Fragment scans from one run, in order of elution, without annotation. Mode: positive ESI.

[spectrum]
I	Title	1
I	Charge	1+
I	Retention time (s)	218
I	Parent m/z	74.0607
74.0608 100
56.9656 92
56.0504 32
57.0343 27
56.9431 11
55.9354 7
58.0295 4
55.0551 4
65.6726 3
71.0060 3

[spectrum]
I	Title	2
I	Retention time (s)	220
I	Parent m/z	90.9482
56.9656 100
88.0237 11
72.9378 10
90.9482 6
79.0185 6
60.9585 5
72.0815 2
74.9761 2
77.0177 1
68.0124 1

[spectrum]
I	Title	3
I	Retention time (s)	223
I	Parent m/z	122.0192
84.9604 100
122.0196 31
102.9708 25
56.9657 13
105.0038 11
97.0082 9
85.9638 3
86.9933 3
105.0339 2
99.0039 2
79.0550 2
86.9563 2
95.0497 1
86.9646 1

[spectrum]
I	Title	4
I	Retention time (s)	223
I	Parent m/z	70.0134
56.9657 100
67.5107 40
52.2361 4

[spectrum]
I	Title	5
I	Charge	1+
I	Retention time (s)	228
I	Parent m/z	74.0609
74.0608 100
56.9657 87
56.0504 31
57.0344 21
56.9430 14
58.0297 12
57.0455 4
55.0550 4
55.9354 4
62.9548 3

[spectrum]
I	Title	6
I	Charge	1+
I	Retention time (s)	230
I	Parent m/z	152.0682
97.0081 100
125.0028 71
137.9837 47
88.9531 23
128.9786 18
92.9010 16
106.9925 14
105.0036 14
56.9656 10
84.9605 6
152.0700 5
78.9980 5
106.9635 4
132.9982 4
110.9115 3
128.0192 3
92.9501 3
123.0148 3
93.0706 3
119.9737 3
106.0037 3
133.9996 2

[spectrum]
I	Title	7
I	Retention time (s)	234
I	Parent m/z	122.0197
84.9604 100
122.0197 32
102.9709 25
56.9657 13
105.0038 11
97.0083 8
85.9638 3
99.0038 3
86.9933 3
95.0497 2
86.9564 2
79.0551 2
105.0341 2
86.9647 1

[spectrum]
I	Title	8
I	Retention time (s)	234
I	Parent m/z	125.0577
84.9604 100
97.0082 26
102.9708 21
56.9657 10
88.9533 9
120.9813 6
78.9979 3
107.0016 3
107.9510 2
106.9637 2
88.9911 1
89.9407 1

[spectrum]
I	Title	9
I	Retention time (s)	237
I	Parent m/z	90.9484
56.9658 100
88.0239 10
72.9380 9
79.0187 8
90.9484 5
60.9587 5
72.0816 2
74.9762 2
77.0178 1

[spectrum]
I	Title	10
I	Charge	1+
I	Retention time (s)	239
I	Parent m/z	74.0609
56.9658 100
74.0610 97
57.0345 28
56.0505 22
56.9432 11
58.0297 10
55.9354 6
55.0552 3
71.7870 3
56.1028 2

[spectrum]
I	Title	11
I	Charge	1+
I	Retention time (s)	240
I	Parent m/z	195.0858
176.9812 100
195.0860 62
83.0225 46
172.9526 35
190.9641 33
84.9604 15
92.0477 13
154.9424 6
135.0442 5
177.9805 5
50.0528 3
122.0206 3
70.9238 2

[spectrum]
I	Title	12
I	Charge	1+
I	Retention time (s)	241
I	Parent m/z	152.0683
97.0082 100
125.0029 69
137.9839 50
88.9532 35
128.9783 24
56.9656 16
105.0037 15
106.9923 14
84.9603 13
92.9010 12
106.9634 12
152.0704 6
92.9502 6
78.9976 6
83.0496 6
119.9736 5
134.9584 4
86.9931 4
107.0495 4
128.9221 4
124.0150 4
146.9888 4

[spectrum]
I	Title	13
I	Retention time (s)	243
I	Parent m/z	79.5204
56.9657 100
76.5160 48
67.5108 29
58.5055 4
74.9762 2
77.0178 1

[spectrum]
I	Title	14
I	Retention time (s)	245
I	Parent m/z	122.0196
84.9604 100
122.0196 28
102.9708 26
56.9657 12
105.0038 11
97.0082 9
85.9637 3
86.9934 3
105.0338 2
79.0550 2
86.9563 2
99.0039 1
95.0499 1
86.9645 1

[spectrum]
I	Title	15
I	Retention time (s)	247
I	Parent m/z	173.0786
173.0787 100
84.9604 8
154.9419 5
149.9405 5
149.9617 4
128.0197 2
56.9655 2
144.9827 2
131.9299 2
167.9728 2
147.0334 2
155.9754 1
150.0141 1
120.9813 1
131.9512 1
126.9722 1
99.0038 1
90.9036 1
51.9408 1
96.9284 1

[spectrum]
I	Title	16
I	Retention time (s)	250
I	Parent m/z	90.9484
56.9657 100
88.0240 9
72.9379 9
90.9484 6
79.0187 6
60.9586 6
72.0818 3
74.9762 2
77.0179 1

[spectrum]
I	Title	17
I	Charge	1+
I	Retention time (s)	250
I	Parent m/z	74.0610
56.9658 100
74.0610 99
56.0505 29
57.0345 24
55.0552 15
56.9432 15
58.0297 6
55.9354 6
64.7756 3
54.2935 3

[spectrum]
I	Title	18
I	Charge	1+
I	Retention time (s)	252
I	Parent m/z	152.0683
97.0081 100
125.0030 68
137.9837 56
88.9532 26
128.9788 18
84.9604 15
106.9925 14
105.0039 13
152.0694 12
92.9009 11
56.9656 11
92.9501 6
106.9637 5
123.0144 5
113.9637 4
134.9585 4
78.9978 4
106.0045 4
99.0040 3
74.0779 3
83.0500 3
146.9894 3

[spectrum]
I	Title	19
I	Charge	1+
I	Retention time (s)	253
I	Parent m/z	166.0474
84.9603 100
102.9707 28
120.9812 13
148.9760 5
88.9531 4
90.9481 3
56.9657 3
136.9531 3
138.9917 2
142.9671 2
166.0484 2
108.9588 1

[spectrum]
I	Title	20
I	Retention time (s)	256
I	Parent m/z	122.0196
84.9604 100
122.0196 30
102.9708 27
56.9657 12
105.0038 11
97.0082 8
86.9934 3
85.9637 3
99.0038 2
105.0340 2
79.0549 2
86.9564 1
95.0497 1
86.9646 1

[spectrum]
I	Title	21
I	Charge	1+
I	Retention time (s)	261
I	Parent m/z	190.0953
190.0955 100
172.0847 92
84.9605 90
172.9534 54
81.0319 45
132.0537 40
102.9709 24
143.9973 17
133.0378 12
120.9815 11
154.9422 7
125.9866 4
136.9311 4
180.7991 3
112.1106 3
83.8784 3
160.1636 3

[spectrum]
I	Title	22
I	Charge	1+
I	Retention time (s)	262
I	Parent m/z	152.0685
97.0083 100
125.0030 77
137.9839 42
88.9532 30
128.9788 18
92.9010 18
84.9604 15
152.0692 14
92.9504 13
106.9639 11
106.9926 10
105.0038 9
78.9978 5
123.0140 5
56.9657 5
134.9587 4
132.9988 4
106.0047 3
133.9272 3
128.0200 3
111.0557 3
83.0498 3

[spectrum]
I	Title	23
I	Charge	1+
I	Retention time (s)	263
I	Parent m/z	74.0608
56.9657 100
74.0608 81
56.0504 36
57.0345 29
56.9431 14
55.0551 6
58.0297 6
55.9353 5
68.6589 3
58.7212 2

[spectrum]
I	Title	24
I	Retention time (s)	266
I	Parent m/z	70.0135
56.9655 100
67.5105 36
61.3571 6
57.2019 5
64.7068 5
56.2539 4

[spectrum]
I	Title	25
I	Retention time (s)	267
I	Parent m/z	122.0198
84.9604 100
122.0197 29
102.9709 25
56.9657 12
105.0039 11
97.0082 9
86.9934 3
85.9638 2
79.0550 2
99.0040 2
86.9566 2
105.0339 2
95.0499 1

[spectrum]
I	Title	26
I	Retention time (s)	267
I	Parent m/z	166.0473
84.9603 100
102.9706 27
120.9811 12
148.9758 4
88.9532 4
138.9916 3
136.9532 3
90.9482 3
56.9656 2
166.0479 2
143.9969 1
142.9669 1
106.9637 1

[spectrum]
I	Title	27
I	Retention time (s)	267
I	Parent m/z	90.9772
56.9656 100
72.9378 11
88.0237 10
79.0183 6
60.9585 4
72.0814 2
74.9761 2
77.0176 1

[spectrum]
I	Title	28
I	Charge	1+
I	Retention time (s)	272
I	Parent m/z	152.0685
97.0082 100
125.0029 75
137.9839 56
88.9532 35
152.0686 21
128.9788 18
92.9010 16
106.9925 15
84.9604 12
92.9505 11
105.0038 10
56.9658 6
78.9978 5
106.9638 5
146.9892 4
134.9578 4
116.9483 4
134.0603 3
131.9747 3
133.9992 3
67.0546 2

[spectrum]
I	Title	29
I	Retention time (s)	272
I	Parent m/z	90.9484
56.9657 100
88.0238 11
72.9379 9
79.0186 7
90.9483 6
60.9586 5
74.9761 2
72.0815 2
68.0124 1
77.0179 1
58.9618 1

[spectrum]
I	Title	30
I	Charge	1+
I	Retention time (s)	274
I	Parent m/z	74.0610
56.9658 100
74.0610 87
56.0506 23
57.0345 20
58.0296 14
55.9354 6
56.9431 6
55.0551 5
63.2269 3
64.6409 3
61.9011 3
70.0550 3
65.9824 3
54.3235 2

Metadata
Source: Equus caballus
Study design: Plasma from Arabian horses with equine metabolic syndrome (obesity, hyperinsulinemia) and matched controls was profiled by untargeted LC-MS to find metabolic markers. Groups are control, EMS and EMS treated.
Material: blood plasma
Method: dd-MS2 acquisition
Health: equine metabolic syndrome
Project: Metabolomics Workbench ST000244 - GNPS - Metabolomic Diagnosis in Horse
